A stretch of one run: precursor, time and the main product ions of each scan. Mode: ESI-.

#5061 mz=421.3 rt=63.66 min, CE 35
275.6: 19
294.8: 33
334.0: 43
335.2: 26
343.2: 19
346.9: 21
353.3: 19
357.3: 100
361.3: 28
375.2: 52
377.7: 53
385.0: 29
386.4: 22
402.9: 61

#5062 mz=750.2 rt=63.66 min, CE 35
358.5: 76
378.2: 47
493.5: 31
582.4: 28
646.3: 82
665.8: 100
703.8: 60
725.8: 77
728.2: 73
731.4: 63
733.0: 80

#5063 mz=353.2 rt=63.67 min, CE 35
243.1: 2
259.3: 11
277.3: 5
306.9: 2
335.3: 100
336.1: 2
337.3: 22

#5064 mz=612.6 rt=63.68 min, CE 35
250.5: 12
387.3: 11
464.6: 18
510.2: 22
517.4: 21
536.3: 13
565.6: 41
567.5: 15
568.2: 10
576.2: 9
593.7: 50
595.3: 100
599.0: 10
603.5: 10

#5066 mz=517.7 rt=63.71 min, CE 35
188.0: 29
330.1: 30
389.0: 15
404.1: 32
443.0: 41
445.2: 19
446.3: 13
454.0: 29
471.1: 100
472.4: 18
473.5: 18
482.5: 30
499.2: 28
500.4: 54

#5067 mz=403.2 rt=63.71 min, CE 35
261.4: 24
275.4: 32
303.1: 31
305.1: 33
307.2: 32
339.4: 53
357.3: 85
359.4: 48
361.0: 27
365.3: 45
366.2: 25
367.2: 33
375.2: 31
385.3: 100

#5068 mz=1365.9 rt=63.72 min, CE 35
1206.1: 32
1365.7: 100

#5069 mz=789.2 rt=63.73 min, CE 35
458.4: 23
533.4: 31
675.4: 12
684.0: 27
713.2: 22
720.6: 12
731.9: 63
742.9: 60
752.8: 16
761.5: 37
764.1: 26
766.8: 100
770.9: 57
771.9: 29

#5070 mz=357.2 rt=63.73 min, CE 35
201.2: 3
213.0: 5
259.0: 4
261.2: 7
263.5: 4
285.1: 6
301.4: 4
311.0: 19
313.1: 9
315.3: 6
321.3: 5
323.5: 6
339.3: 100
341.3: 10

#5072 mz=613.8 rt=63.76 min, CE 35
231.2: 19
282.0: 16
459.3: 25
499.5: 41
520.9: 18
539.5: 26
553.5: 18
557.1: 24
567.8: 100
578.1: 24
590.6: 27
595.0: 18
596.0: 30
609.9: 26

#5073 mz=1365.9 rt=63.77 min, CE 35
1346.0: 100

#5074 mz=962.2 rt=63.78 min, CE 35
652.1: 23
833.1: 13
878.1: 20
899.7: 20
903.6: 18
925.3: 100
943.6: 95
944.6: 43

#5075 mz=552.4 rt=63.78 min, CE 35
203.8: 39
221.8: 38
420.2: 23
456.3: 57
457.3: 34
479.5: 23
484.2: 21
506.3: 100
514.1: 37
516.1: 33
531.9: 20
534.0: 25
534.9: 39
543.5: 39

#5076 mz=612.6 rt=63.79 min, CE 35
264.0: 21
467.6: 45
481.5: 12
482.4: 33
516.0: 14
524.4: 11
547.8: 13
552.4: 14
566.1: 13
568.3: 100
569.1: 26
585.7: 46
590.7: 68
594.1: 77

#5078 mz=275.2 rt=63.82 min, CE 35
257.2: 100
259.2: 3

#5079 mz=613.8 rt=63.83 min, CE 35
275.9: 32
354.1: 47
373.2: 24
412.1: 41
487.3: 44
500.9: 40
521.2: 40
551.3: 68
567.0: 100
571.1: 22
595.0: 41
595.8: 83
596.7: 23
607.7: 19

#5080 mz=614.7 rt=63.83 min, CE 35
371.4: 38
441.4: 29
484.5: 20
495.5: 40
503.2: 26
542.9: 38
550.7: 30
568.4: 78
581.4: 16
591.5: 47
594.7: 15
596.0: 26
596.7: 100
597.6: 35

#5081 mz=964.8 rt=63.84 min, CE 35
711.7: 23
800.3: 49
826.7: 10
862.8: 25
914.9: 16
916.4: 100
943.1: 39
949.7: 12
965.0: 9

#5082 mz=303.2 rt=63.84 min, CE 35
241.1: 4
267.3: 2
285.2: 100
287.3: 3

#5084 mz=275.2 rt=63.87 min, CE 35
257.1: 100
259.3: 2

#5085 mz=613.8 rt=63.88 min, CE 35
323.1: 33
351.3: 26
390.3: 23
428.8: 26
441.1: 21
447.5: 23
484.1: 61
506.4: 66
548.4: 23
556.2: 64
567.5: 24
568.2: 100
594.8: 21
596.0: 97

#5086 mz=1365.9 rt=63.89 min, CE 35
1348.4: 100

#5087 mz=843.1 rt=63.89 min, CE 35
369.4: 8
525.0: 15
634.5: 14
648.4: 50
663.4: 16
724.6: 24
726.3: 12
739.4: 73
742.0: 13
765.6: 100
787.5: 11
810.7: 37
825.0: 56
828.0: 10

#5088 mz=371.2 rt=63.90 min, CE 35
153.3: 3
197.2: 3
201.1: 3
287.3: 3
299.5: 5
309.1: 3
311.4: 3
325.1: 13
327.2: 5
329.5: 2
335.1: 18
339.3: 2
353.3: 100
355.4: 9

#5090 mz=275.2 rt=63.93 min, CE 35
257.2: 100

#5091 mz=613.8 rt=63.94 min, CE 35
379.0: 20
459.1: 29
513.3: 64
517.7: 28
531.0: 43
545.5: 39
549.9: 75
567.2: 22
568.0: 44
569.5: 30
578.3: 63
595.6: 100
599.0: 33
608.3: 21

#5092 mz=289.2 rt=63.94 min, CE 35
271.3: 100

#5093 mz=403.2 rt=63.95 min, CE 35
275.1: 22
285.3: 19
289.2: 38
303.2: 31
311.1: 22
313.3: 19
323.0: 26
339.4: 62
343.4: 51
357.3: 66
359.3: 22
366.2: 25
385.1: 100
385.7: 28

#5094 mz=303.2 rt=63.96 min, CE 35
285.3: 100
287.2: 6

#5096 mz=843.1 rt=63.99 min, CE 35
326.5: 23
438.4: 36
571.9: 13
758.8: 75
773.9: 18
774.6: 21
781.5: 27
796.7: 100
801.1: 33
821.3: 71

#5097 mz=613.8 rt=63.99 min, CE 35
212.7: 20
285.8: 26
456.5: 28
517.3: 100
530.5: 34
541.3: 43
545.9: 20
549.3: 21
553.7: 25
558.3: 21
568.3: 62
577.2: 30
578.1: 74
596.2: 22

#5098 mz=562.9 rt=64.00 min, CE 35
263.2: 14
421.3: 11
430.2: 8
461.1: 9
466.2: 10
484.6: 8
500.8: 7
501.7: 18
516.2: 30
517.0: 100
519.1: 41
544.8: 60
546.0: 21
547.2: 13

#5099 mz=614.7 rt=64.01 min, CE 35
253.0: 10
286.8: 23
301.9: 13
459.5: 8
502.0: 12
546.4: 38
552.1: 7
568.5: 100
569.3: 18
571.2: 13
587.9: 28
591.0: 8
596.4: 43
597.3: 12

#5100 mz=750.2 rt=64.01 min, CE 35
348.2: 7
495.4: 8
593.5: 7
654.4: 13
667.6: 11
692.0: 7
704.1: 16
710.0: 9
717.8: 37
727.1: 10
732.0: 100
734.6: 9

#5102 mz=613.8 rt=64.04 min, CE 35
290.9: 16
359.4: 37
426.2: 24
486.4: 22
508.6: 18
516.9: 30
544.7: 32
545.4: 21
565.1: 50
568.0: 28
594.3: 25
595.6: 100
611.3: 22
613.9: 20

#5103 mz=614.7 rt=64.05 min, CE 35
464.5: 65
485.2: 33
493.0: 21
507.2: 17
528.2: 38
557.6: 16
568.0: 70
571.0: 100
578.0: 20
583.7: 19
593.7: 33
596.1: 32
596.9: 53
597.6: 58

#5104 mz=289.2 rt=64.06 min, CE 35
261.8: 3
271.2: 100
273.3: 2

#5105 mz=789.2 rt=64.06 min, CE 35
481.4: 70
597.3: 100
603.4: 24
698.9: 47
715.3: 72
717.8: 63
721.4: 20
742.6: 73
744.0: 39
747.0: 20
759.5: 46
764.9: 72
770.1: 62
771.1: 76

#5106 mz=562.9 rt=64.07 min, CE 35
229.1: 26
230.9: 18
239.2: 17
307.0: 15
400.0: 26
456.9: 13
488.1: 27
489.3: 22
517.3: 100
519.1: 30
521.2: 27
526.4: 27
544.1: 21
545.2: 34

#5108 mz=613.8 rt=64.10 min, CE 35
455.1: 28
461.1: 47
483.5: 19
494.9: 74
526.2: 59
554.4: 30
567.2: 100
569.4: 93
571.7: 34
578.2: 21
583.4: 98
594.4: 24
595.6: 95
604.8: 62

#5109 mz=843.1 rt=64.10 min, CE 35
453.9: 20
484.3: 59
529.7: 66
757.3: 24
773.8: 46
777.6: 57
797.5: 40
806.8: 50
808.1: 60
813.0: 23
816.2: 57
818.9: 56
825.0: 100
827.9: 50

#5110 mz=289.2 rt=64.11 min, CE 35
245.2: 4
271.2: 100
273.3: 3

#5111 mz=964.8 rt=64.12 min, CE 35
746.4: 18
831.0: 19
838.7: 18
900.0: 20
929.0: 18
947.1: 100

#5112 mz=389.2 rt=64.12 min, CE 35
185.1: 15
213.1: 16
219.1: 37
245.3: 12
275.2: 18
293.1: 26
303.4: 16
315.4: 12
325.2: 21
343.1: 88
345.2: 52
346.9: 23
353.3: 35
371.1: 100

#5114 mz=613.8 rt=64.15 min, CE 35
238.1: 22
353.7: 57
397.5: 35
444.3: 43
466.1: 22
511.0: 27
549.9: 36
567.2: 100
568.1: 42
568.9: 25
570.9: 89
585.4: 47
595.5: 43
596.7: 56

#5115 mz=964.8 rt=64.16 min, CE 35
693.8: 20
832.3: 100
834.5: 23
855.8: 26
884.0: 26
920.5: 22
946.6: 24

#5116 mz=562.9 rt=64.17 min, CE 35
241.0: 73
415.3: 17
431.4: 18
448.3: 18
455.6: 13
467.4: 19
489.3: 14
495.1: 13
505.9: 13
516.7: 100
519.2: 23
533.7: 22
545.1: 65
562.8: 40

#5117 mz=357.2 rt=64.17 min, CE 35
217.1: 2
263.1: 3
269.1: 3
271.3: 2
285.2: 3
295.3: 5
299.2: 3
310.9: 6
313.1: 7
322.0: 3
323.2: 8
339.2: 100
341.2: 11
341.9: 2

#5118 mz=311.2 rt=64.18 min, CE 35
169.9: 5
183.1: 69
184.1: 8
196.9: 8
211.1: 11
225.8: 5
239.4: 5
249.3: 21
267.1: 29
275.2: 6
283.1: 6
293.0: 100
293.9: 6
311.2: 20

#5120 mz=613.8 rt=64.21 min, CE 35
261.3: 40
337.3: 22
439.2: 78
459.0: 17
539.5: 23
558.6: 34
567.1: 58
568.0: 30
582.1: 78
590.5: 100
591.5: 51
595.0: 18
596.2: 91
604.8: 38

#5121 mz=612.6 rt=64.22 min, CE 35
196.0: 38
466.8: 54
515.7: 43
516.4: 49
517.3: 49
519.9: 18
555.3: 19
563.7: 27
566.1: 100
567.0: 39
569.4: 100
574.2: 17
576.1: 29
594.4: 98

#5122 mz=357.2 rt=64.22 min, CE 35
271.3: 3
285.2: 4
289.1: 3
295.3: 6
311.0: 8
313.2: 9
339.3: 100
340.2: 3
341.3: 7
351.4: 2

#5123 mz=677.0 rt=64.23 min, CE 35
243.3: 11
428.2: 15
456.5: 13
507.0: 11
581.2: 17
603.4: 28
630.1: 12
630.9: 19
631.5: 35
632.9: 18
641.5: 40
653.6: 41
658.8: 100
662.6: 58

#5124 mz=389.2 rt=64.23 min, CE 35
156.9: 16
185.0: 7
275.1: 10
285.5: 8
287.2: 11
303.3: 10
330.0: 10
343.3: 25
345.2: 24
353.0: 16
369.3: 9
371.3: 100
372.1: 8
379.9: 15

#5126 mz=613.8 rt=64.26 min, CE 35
470.2: 16
477.4: 30
481.7: 20
517.0: 41
525.3: 11
539.2: 14
541.3: 17
545.2: 22
567.8: 44
568.5: 12
573.2: 12
595.5: 100
596.2: 30
604.8: 15

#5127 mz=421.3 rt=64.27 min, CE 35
202.9: 27
325.3: 48
329.3: 32
339.2: 67
341.5: 36
349.5: 36
357.5: 70
359.3: 34
363.5: 47
375.2: 100
376.9: 44
386.3: 72
403.2: 84
404.0: 31

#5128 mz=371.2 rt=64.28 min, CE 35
255.1: 2
271.4: 6
277.2: 2
309.3: 4
313.3: 3
325.3: 7
327.2: 4
328.0: 4
329.1: 4
331.5: 3
335.3: 12
336.2: 4
353.3: 100
355.3: 6

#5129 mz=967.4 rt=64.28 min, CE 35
805.9: 100
807.2: 43
838.7: 10
920.9: 27
922.9: 12
926.2: 12
948.8: 8

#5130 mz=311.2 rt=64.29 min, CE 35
110.8: 5
183.0: 92
184.1: 22
196.9: 9
197.9: 10
229.0: 6
240.2: 6
243.1: 12
249.3: 22
267.1: 22
283.2: 6
293.1: 100
295.4: 5
311.2: 18

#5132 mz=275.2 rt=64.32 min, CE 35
257.1: 100
259.2: 2

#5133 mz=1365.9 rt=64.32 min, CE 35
1205.9: 50
1321.8: 100

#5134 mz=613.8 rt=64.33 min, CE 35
285.9: 19
383.2: 19
474.1: 33
492.5: 27
525.0: 30
543.1: 24
546.3: 28
551.2: 30
556.9: 22
569.9: 100
571.1: 19
578.3: 27
595.5: 37
605.1: 83

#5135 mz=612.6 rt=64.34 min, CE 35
265.9: 44
339.0: 30
340.7: 17
480.3: 26
485.1: 23
508.3: 16
511.8: 18
539.0: 32
555.3: 27
566.6: 100
575.9: 29
581.3: 71
585.7: 27
594.9: 55

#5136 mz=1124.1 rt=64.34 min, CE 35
971.9: 100
1102.3: 96
1110.0: 83

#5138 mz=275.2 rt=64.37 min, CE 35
257.1: 100
259.2: 3

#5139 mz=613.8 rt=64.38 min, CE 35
238.9: 27
265.7: 56
277.2: 30
452.2: 50
484.3: 39
501.6: 43
551.7: 40
560.0: 28
568.0: 100
569.5: 33
578.2: 30
595.1: 70
596.2: 41
613.9: 28

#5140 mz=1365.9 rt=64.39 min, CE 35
1206.3: 79
1322.0: 100
1343.0: 88
1365.9: 76

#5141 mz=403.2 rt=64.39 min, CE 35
194.9: 13
221.3: 13
269.2: 15
275.3: 9
303.7: 9
310.8: 10
329.3: 20
339.2: 38
349.6: 10
357.1: 41
359.0: 27
375.6: 14
385.2: 100
386.2: 17

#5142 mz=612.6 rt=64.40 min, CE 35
390.3: 15
460.2: 20
464.3: 18
489.3: 30
514.9: 61
554.9: 24
566.1: 59
567.0: 21
568.6: 27
569.2: 17
576.4: 42
591.1: 17
594.4: 100
595.2: 68

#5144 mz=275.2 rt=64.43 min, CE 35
257.1: 100
259.4: 4

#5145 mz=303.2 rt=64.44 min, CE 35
241.4: 4
256.8: 2
267.2: 3
269.0: 2
285.2: 100
287.2: 2

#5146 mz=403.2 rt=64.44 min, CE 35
273.1: 44
289.3: 55
330.8: 42
333.2: 27
339.5: 36
356.5: 23
357.2: 70
359.1: 46
367.1: 63
369.4: 34
371.4: 33
375.9: 34
385.1: 100
385.7: 49

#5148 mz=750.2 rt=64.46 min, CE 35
545.2: 16
561.2: 30
638.1: 24
667.0: 75
672.5: 16
678.0: 92
681.9: 28
689.2: 41
691.2: 41
703.8: 100
704.8: 95
708.3: 18
731.8: 86
733.1: 88

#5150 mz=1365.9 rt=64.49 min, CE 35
1278.0: 100
1348.5: 11
1366.0: 9

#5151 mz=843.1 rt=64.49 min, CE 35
456.1: 30
509.7: 72
549.0: 48
740.3: 100
754.4: 77
774.7: 51
789.0: 16
795.3: 48
796.5: 14
799.2: 79
806.7: 63
821.0: 85
823.8: 36

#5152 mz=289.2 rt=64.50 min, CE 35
245.0: 3
271.2: 100
273.2: 3

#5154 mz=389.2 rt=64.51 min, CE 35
126.8: 9
185.1: 11
243.0: 14
253.1: 10
261.2: 17
274.9: 15
329.2: 15
331.0: 12
343.0: 55
345.2: 19
353.2: 21
371.2: 100
372.2: 10
372.8: 19

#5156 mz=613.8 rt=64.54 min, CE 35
223.1: 45
242.9: 38
341.0: 89
364.1: 27
440.6: 38
485.5: 40
513.3: 30
517.8: 35
519.8: 39
568.4: 35
569.5: 40
577.2: 67
596.1: 61
603.8: 100

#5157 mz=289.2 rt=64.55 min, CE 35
271.2: 100
273.3: 2

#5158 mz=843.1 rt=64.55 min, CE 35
349.1: 8
438.2: 34
761.3: 24
773.9: 74
775.0: 7
799.2: 14
803.8: 100
825.9: 12
828.5: 16

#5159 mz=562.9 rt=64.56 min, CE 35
294.7: 27
311.9: 14
389.2: 28
429.4: 16
469.2: 13
477.4: 17
506.2: 26
516.3: 16
517.3: 100
525.2: 12
534.8: 14
544.0: 37
544.8: 46
545.9: 32

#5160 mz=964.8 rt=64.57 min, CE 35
591.6: 14
671.7: 15
894.4: 18
900.8: 14
921.2: 18
925.1: 47
928.3: 24
937.0: 21
946.1: 100
947.8: 20

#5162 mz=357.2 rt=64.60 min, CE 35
216.8: 2
273.1: 2
295.1: 5
299.0: 5
301.5: 2
311.1: 16
313.1: 5
323.2: 6
339.4: 100
340.6: 2
341.3: 9
348.5: 4

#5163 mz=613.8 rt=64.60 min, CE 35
380.2: 37
456.7: 27
516.0: 43
546.0: 58
550.6: 53
553.4: 39
567.9: 73
569.5: 39
581.4: 37
586.5: 22
595.3: 100
596.0: 52
596.8: 22
605.5: 96

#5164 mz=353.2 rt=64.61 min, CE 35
186.9: 2
197.1: 4
257.2: 6
259.4: 3
269.4: 4
273.3: 3
277.3: 3
286.2: 3
297.5: 4
309.1: 5
335.3: 100
337.2: 9

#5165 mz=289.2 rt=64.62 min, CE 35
245.1: 3
271.3: 100

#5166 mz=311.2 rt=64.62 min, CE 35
183.0: 44
183.9: 12
185.0: 3
197.3: 9
215.2: 3
225.1: 3
249.2: 20
267.1: 28
268.9: 5
275.0: 5
275.9: 3
293.1: 100
296.0: 3
311.3: 15

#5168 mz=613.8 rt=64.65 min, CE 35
214.1: 20
460.2: 39
517.2: 100
529.1: 28
530.0: 42
554.2: 17
556.0: 70
567.3: 83
568.0: 50
576.8: 17
578.5: 23
591.4: 19
595.5: 76
596.5: 70

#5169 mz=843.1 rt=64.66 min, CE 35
479.4: 72
504.1: 29
569.2: 34
607.1: 29
610.8: 50
704.4: 22
714.1: 14
767.2: 100
779.0: 51
789.1: 70
799.1: 75
806.5: 23

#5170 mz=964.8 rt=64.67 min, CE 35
413.4: 39
608.4: 10
626.3: 47
709.2: 24
789.7: 27
875.9: 32
901.0: 12
907.2: 12
907.8: 15
927.9: 44
945.7: 100
946.5: 20

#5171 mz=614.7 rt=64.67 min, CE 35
503.3: 33
519.2: 22
521.2: 80
531.4: 25
547.8: 67
558.4: 17
568.1: 24
569.0: 25
570.8: 83
578.1: 29
583.0: 89
585.6: 20
591.9: 59
596.3: 100

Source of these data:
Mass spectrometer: LTQ-FT (Thermo Fisher Scientific)
This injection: a blank or control run
Project: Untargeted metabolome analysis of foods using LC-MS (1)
